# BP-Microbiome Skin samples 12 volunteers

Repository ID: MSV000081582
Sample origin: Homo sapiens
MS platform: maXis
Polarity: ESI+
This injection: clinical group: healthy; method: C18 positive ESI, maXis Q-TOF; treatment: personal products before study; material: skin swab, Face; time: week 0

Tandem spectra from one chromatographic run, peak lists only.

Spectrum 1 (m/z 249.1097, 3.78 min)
20-100%: 117.095 121.058 165.142 214.033 215.125 229.102 232.069 244.080 249.107
0-20%: 159.065 201.075

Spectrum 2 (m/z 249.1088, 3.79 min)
20-100%: 82.026 107.087 129.986 130.092 147.115 149.094 150.894 173.151 193.116 214.141 218.104 231.137 249.107
0-20%: 76.910 135.969 185.044

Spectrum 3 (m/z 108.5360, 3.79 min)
20-100%: 84.102 86.005 87.006 90.949 98.016 98.995
0-20%: 98.000

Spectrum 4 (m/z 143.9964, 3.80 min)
20-100%: 84.963 141.057 143.998

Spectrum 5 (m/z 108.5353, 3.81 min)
20-100%: 77.997 87.004 88.024 96.009

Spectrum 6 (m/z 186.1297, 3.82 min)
20-100%: 91.053 124.013 132.969 163.111 181.125 186.129
0-20%: 77.006 127.095 129.922 145.095 147.101 155.059 164.113

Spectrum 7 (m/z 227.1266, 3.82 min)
20-100%: 80.951 83.082 93.065 98.065 111.044 127.112 133.098 135.114 138.966 154.970 161.966 163.112 168.062 170.073 188.009 191.091 193.013 197.913 208.936 209.943 227.123

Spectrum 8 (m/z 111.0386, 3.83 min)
20-100%: 77.999 87.001 88.024 91.023 95.049 97.027 99.012 100.008 100.030 109.036
0-20%: 96.007 98.963 99.074

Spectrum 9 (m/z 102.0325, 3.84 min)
20-100%: 84.959 88.022 91.025 97.027 97.134 100.028

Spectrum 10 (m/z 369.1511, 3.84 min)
20-100%: 125.058 157.083 175.147 223.167 229.104 291.106 311.013 312.079 332.219 333.194 349.199 351.089 367.204 367.247 367.274 367.335 369.149
0-20%: 248.883 261.081 291.147 298.073 301.957 308.941 362.220

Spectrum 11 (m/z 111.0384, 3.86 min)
20-100%: 79.017 83.048 87.003 87.974 88.021 96.008 97.028 99.014 100.963 102.032 106.034 111.037
0-20%: 92.868 105.066

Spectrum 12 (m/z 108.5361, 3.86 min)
20-100%: 87.004 98.008 100.090
0-20%: 97.027
